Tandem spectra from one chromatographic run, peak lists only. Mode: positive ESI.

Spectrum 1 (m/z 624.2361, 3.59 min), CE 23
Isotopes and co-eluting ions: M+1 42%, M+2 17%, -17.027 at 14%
strong (>30%): 96.0975 113.0820 148.9749 202.0895 210.7605 228.9664 326.7963 354.9734 411.8011 518.5773 578.2264

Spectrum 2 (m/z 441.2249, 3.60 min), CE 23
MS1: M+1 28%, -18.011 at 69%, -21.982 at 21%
strong (>30%): 441.2247
medium (5-30%): 202.0896
weak (<5%): 51.0082 111.8670 152.1236 350.6546 410.6693

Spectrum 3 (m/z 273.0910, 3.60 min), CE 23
strong (>30%): 273.0909
weak (<5%): 65.9147

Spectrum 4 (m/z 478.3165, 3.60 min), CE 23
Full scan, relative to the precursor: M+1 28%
strong (>30%): 56.8063 60.4424 64.1302 68.2541 88.2611 101.4769 101.4812 134.1823 339.7411

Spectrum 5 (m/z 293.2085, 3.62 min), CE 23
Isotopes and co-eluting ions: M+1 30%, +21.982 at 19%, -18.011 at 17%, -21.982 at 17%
strong (>30%): 293.2087
medium (5-30%): 59.0682

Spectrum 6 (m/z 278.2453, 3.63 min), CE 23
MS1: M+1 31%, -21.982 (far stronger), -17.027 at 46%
strong (>30%): 202.0777 278.2458
medium (5-30%): 62.9638 85.9518 97.9060 221.9490 236.1359

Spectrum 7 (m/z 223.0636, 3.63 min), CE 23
strong (>30%): 202.0777 223.0634
medium (5-30%): 52.9685 57.0172 129.8753 207.0319

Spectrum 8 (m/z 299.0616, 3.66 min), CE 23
strong (>30%): 202.0778
medium (5-30%): 73.0336 79.0287 139.9246 171.9772 199.0733 203.0830 222.2637 260.7267 273.0141 277.9911

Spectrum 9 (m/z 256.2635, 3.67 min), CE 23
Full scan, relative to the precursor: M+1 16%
strong (>30%): 256.2633

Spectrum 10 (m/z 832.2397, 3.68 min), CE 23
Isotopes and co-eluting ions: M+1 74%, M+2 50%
strong (>30%): 355.0692
medium (5-30%): 88.0554 114.8499 221.0850 222.8945 230.7885 239.0948 248.8901 281.0515 299.0617 313.7812 415.0364 429.0886 461.0595 642.5183

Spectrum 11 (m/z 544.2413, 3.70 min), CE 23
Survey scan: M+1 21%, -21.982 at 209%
strong (>30%): 544.2399
medium (5-30%): 102.0896 112.0295 193.0028 228.9637 373.1021 375.4264 441.3890 459.7180

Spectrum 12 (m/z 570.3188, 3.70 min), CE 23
strong (>30%): 184.0735
medium (5-30%): 67.6381 68.6827 77.2481 79.7720 88.6995 142.2574 347.1269

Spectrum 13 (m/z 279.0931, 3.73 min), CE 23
strong (>30%): 279.0932
medium (5-30%): 55.0003 74.8945 80.9478 101.0709 148.9468 161.0760 202.1886 260.1328

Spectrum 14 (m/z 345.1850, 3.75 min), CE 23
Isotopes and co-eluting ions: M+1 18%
strong (>30%): 78.9153 88.9784 132.9995 207.0592

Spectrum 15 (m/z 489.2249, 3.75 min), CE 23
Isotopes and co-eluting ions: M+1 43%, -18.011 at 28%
strong (>30%): 489.2246
medium (5-30%): 96.9803 146.1181 274.1823 292.0121 329.2359 397.2290 451.0489

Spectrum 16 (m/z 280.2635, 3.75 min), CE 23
strong (>30%): 280.2628
medium (5-30%): 61.0590

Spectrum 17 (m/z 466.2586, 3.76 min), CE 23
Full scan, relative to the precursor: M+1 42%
strong (>30%): 69.0742 75.0331 86.0695 179.9323 265.9059 278.2300 278.7880 280.8789

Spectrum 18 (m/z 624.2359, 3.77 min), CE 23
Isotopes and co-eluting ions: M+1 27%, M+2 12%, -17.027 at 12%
strong (>30%): 76.9091 141.0381 151.9298 202.0660 296.0320

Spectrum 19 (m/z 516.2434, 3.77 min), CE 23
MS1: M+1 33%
strong (>30%): 516.2437
medium (5-30%): 457.2322
weak (<5%): 115.9041 185.1230 228.9625 244.8860

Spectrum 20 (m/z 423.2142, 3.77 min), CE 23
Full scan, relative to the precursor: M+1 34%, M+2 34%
strong (>30%): 423.2139
medium (5-30%): 94.0039 135.0364 261.9829

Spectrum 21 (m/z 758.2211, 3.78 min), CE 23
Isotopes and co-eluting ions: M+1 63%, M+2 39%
strong (>30%): 281.0514 299.0615 355.0700 415.0359 429.0890 503.1070
medium (5-30%): 80.9479 149.0452 167.0555 221.0848 225.0430 239.0953 295.1034 341.0191 359.0273 375.3544 477.9002 758.2200

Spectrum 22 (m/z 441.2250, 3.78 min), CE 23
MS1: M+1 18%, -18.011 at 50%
strong (>30%): 441.2243
weak (<5%): 199.2387 205.1705 228.9668 253.9598 389.3339

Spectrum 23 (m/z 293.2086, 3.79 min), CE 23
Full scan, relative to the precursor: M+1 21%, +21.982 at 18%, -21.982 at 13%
strong (>30%): 293.2090
medium (5-30%): 50.3203 83.1282 176.7967
weak (<5%): 51.1921 51.6220 146.2813

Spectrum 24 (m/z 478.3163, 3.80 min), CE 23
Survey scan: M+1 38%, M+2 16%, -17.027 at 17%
strong (>30%): 73.9673 228.9623 242.1351 271.9427 346.9560 377.2694

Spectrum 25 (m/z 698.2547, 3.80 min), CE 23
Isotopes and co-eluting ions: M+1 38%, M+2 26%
strong (>30%): 80.9480 88.1049 165.9501 267.1525 295.1036 363.9977 369.1229 486.2988

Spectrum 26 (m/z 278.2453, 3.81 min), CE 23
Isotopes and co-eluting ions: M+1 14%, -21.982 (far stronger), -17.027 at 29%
strong (>30%): 54.5151 57.5622 76.1142 95.6147 110.2238 110.5370 129.2368 211.6864 278.2453

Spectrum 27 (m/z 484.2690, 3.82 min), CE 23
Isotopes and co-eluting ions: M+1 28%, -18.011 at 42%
strong (>30%): 228.9668 484.2760
medium (5-30%): 115.9508 120.8521 133.0858 209.0910

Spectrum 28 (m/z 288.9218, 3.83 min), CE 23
strong (>30%): 90.9770 169.1594 170.1307 195.7811 220.9348 256.2641

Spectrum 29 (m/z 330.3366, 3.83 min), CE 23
strong (>30%): 330.3366
medium (5-30%): 187.1118 188.1151 270.1932
weak (<5%): 136.1283 166.1711 206.7943 267.9591

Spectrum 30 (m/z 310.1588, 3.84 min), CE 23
strong (>30%): 310.1591
medium (5-30%): 86.0681 96.8569 156.9446 202.0894 228.9671 290.2469

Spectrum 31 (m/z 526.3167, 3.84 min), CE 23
strong (>30%): 191.0240 204.9836 234.0771 296.8383 450.2661

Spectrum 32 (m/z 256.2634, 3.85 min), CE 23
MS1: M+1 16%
strong (>30%): 256.2632

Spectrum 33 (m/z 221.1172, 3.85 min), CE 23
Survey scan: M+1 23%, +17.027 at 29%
strong (>30%): 221.1171
medium (5-30%): 90.9767
weak (<5%): 107.1272 114.1078 165.0553 203.0644

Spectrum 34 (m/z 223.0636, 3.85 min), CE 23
strong (>30%): 223.0636
medium (5-30%): 54.0221 85.9600 177.9337

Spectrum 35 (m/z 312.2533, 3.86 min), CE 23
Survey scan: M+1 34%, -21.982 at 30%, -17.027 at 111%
strong (>30%): 85.0102 87.9642 228.9602 287.8851

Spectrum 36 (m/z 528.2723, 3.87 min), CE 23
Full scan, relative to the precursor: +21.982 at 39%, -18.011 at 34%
strong (>30%): 104.7179 133.5896 135.8117 153.6738 214.3433 228.4134 261.4806 310.2936 343.7286 452.6122 505.5151

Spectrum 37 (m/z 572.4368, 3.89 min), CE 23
strong (>30%): 202.0780
medium (5-30%): 71.0856 187.9841 203.0849 223.1232 412.9521 424.2622 443.7992

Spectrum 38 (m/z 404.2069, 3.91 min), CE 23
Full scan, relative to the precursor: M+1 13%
strong (>30%): 202.0775
medium (5-30%): 117.9697 162.9431 222.7624 305.7654 306.7003

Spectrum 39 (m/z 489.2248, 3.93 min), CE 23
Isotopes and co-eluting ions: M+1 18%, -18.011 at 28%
strong (>30%): 489.2248
medium (5-30%): 331.7264 381.7817
weak (<5%): 119.9025 228.9704 341.7095 408.8322

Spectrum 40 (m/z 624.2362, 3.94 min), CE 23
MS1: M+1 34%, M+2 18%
strong (>30%): 139.9770 228.9655 233.1040 285.0811 290.2331 419.7960 525.2572

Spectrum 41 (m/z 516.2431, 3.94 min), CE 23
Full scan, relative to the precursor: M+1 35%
strong (>30%): 516.2427
medium (5-30%): 457.2319
weak (<5%): 56.0127 72.0396 207.1131 254.2589 400.8015

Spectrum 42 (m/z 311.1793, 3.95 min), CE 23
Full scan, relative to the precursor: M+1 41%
strong (>30%): 52.9482 77.8901 124.1562 183.0246 228.9594 229.1090 284.2793 300.7037

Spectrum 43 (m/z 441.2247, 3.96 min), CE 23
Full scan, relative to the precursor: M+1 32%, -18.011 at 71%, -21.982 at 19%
strong (>30%): 441.2242
weak (<5%): 66.9648 75.9096 109.0659 111.9076 138.0691 228.9673 263.8651 294.7673 398.4519

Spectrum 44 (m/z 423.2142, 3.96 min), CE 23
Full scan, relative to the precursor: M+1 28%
strong (>30%): 423.2139
medium (5-30%): 116.0440 283.1720 401.7750
weak (<5%): 124.9321 134.0051 170.9076 247.9290

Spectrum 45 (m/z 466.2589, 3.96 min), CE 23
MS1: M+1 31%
strong (>30%): 67.0202 121.0117 142.0504 262.9292 310.1720 435.8315

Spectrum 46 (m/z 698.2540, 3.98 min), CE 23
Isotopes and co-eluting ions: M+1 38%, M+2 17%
strong (>30%): 80.9477 123.0250 202.0894 221.0843 228.9689 232.7337 369.1222 376.0302 456.7068 516.1216 590.8486 592.2031

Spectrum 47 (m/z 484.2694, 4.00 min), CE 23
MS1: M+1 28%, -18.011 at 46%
strong (>30%): 484.2749
medium (5-30%): 87.8645 108.9205 228.9660

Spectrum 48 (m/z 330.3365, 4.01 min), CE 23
strong (>30%): 188.1149 330.3364
medium (5-30%): 187.1116 270.1931
weak (<5%): 68.9806 110.0124 228.9648 262.2699

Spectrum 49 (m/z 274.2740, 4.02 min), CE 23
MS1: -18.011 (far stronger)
strong (>30%): 274.2738
weak (<5%): 144.9603

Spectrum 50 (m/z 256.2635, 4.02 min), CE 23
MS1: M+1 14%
strong (>30%): 256.2632
weak (<5%): 203.0856

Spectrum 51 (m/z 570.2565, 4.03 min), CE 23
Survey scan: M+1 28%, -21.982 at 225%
strong (>30%): 570.2560
medium (5-30%): 184.0735
weak (<5%): 125.0494 316.8328 371.2262 384.8612 509.2058 537.3312

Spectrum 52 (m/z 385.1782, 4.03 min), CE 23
strong (>30%): 385.1774
medium (5-30%): 79.0545 81.0700 91.0545 93.0700 95.0856 118.8685 129.0699 131.0855 228.9668 263.7453 303.9789 349.9738

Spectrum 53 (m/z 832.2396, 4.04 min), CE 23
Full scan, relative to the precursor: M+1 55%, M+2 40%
strong (>30%): 202.0894 355.0703 356.0725
medium (5-30%): 88.9782 140.8172 180.1462 221.0844 281.0504 300.0623 448.2709 547.4871 559.4943 775.0940 780.7152

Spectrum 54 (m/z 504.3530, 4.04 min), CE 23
strong (>30%): 54.0525 60.9026 67.9908 272.3135 282.0537 300.0618 363.2778 445.2358

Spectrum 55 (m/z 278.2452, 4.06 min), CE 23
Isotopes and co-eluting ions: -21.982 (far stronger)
strong (>30%): 202.0894 278.2463
medium (5-30%): 76.9704 143.9325 249.2822

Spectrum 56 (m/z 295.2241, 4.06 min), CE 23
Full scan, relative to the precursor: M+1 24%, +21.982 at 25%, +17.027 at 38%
strong (>30%): 295.2241
medium (5-30%): 141.0673 248.0579

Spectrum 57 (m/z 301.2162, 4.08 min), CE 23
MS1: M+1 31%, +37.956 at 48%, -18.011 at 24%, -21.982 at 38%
strong (>30%): 301.1418 301.1771 301.2165
medium (5-30%): 301.2522

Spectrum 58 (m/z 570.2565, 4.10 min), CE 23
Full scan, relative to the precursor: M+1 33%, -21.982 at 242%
strong (>30%): 570.2560
medium (5-30%): 184.0732
weak (<5%): 72.8823 167.9797 299.0689 337.7765 460.5045 509.2027 542.8119

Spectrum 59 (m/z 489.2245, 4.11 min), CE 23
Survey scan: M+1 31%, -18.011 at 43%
strong (>30%): 489.2250
weak (<5%): 73.9876 88.9666 131.1561 226.7748 228.9646 268.8903 400.9850 417.4933 418.9955 465.9572

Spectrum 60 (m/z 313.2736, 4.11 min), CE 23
strong (>30%): 253.1957 313.2737
medium (5-30%): 86.1200 228.9681 288.7452 310.1589

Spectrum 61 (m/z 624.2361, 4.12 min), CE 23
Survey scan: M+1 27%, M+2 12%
strong (>30%): 202.0895 228.9660 245.0419 607.7424

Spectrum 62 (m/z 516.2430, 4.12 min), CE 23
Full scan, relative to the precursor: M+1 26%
strong (>30%): 516.2427
medium (5-30%): 202.0894 228.9659 457.2324
weak (<5%): 58.0892 65.9768 74.8859 242.7811 280.2474 314.1993 455.8266 497.2178

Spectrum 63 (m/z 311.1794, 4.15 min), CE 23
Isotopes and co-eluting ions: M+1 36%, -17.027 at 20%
strong (>30%): 60.0174 160.8231 218.1946 219.0996 293.1181 297.1659

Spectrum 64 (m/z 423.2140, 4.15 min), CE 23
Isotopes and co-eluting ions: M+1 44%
strong (>30%): 423.2146
medium (5-30%): 202.0779
weak (<5%): 70.9516 396.3194

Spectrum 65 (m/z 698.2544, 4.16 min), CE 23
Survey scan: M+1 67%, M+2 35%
strong (>30%): 221.0845 239.0951 295.1036 330.7794 369.1222 427.3792 514.8013

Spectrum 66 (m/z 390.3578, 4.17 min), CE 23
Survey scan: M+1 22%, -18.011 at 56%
strong (>30%): 390.3572
medium (5-30%): 202.0774
weak (<5%): 63.0371 98.1268 204.9023 280.2394 319.3714 340.1651

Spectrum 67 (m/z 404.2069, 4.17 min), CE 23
strong (>30%): 202.0774
medium (5-30%): 116.0441 151.9317 203.0850 262.1306 296.3706

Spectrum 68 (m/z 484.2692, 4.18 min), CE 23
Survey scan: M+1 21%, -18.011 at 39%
strong (>30%): 484.2755
medium (5-30%): 83.0826 118.9901 123.0937 340.9655 351.0266

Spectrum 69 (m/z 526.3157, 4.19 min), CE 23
strong (>30%): 385.2736
medium (5-30%): 327.2018 483.2388
weak (<5%): 63.9656 75.8963 133.0863 151.0888 255.9441 261.9367 386.2767 482.2374 489.8135

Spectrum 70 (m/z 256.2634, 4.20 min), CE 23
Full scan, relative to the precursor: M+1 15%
strong (>30%): 256.2632

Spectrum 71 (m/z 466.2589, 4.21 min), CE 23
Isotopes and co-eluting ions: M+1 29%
strong (>30%): 61.9067 99.0370 120.1101 201.7761 282.0786 294.7129 310.7726 325.2732 404.4752

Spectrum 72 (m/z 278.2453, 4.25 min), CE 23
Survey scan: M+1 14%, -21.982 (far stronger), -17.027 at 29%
strong (>30%): 278.2456
medium (5-30%): 125.9940 178.8218 195.0053

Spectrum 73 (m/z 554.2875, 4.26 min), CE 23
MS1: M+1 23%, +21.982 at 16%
strong (>30%): 413.2681
medium (5-30%): 86.0014 95.1172 158.8831 202.0896 299.1544

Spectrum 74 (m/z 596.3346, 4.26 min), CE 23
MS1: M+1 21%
strong (>30%): 184.0733
medium (5-30%): 228.9698 596.3375
weak (<5%): 425.2661 494.8602

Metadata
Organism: Homo sapiens
MS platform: Thermo Orbitrap Exploris 240
Preparation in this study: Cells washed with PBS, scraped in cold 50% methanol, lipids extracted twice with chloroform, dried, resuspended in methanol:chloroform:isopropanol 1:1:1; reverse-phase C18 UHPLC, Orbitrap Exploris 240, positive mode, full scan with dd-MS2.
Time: 48 hours post infection
Material: cultured fibroblast cells
Strain: HFF-hTERT fibroblasts
Treatment: HCMV infection (TB40/E-GFP)
Study: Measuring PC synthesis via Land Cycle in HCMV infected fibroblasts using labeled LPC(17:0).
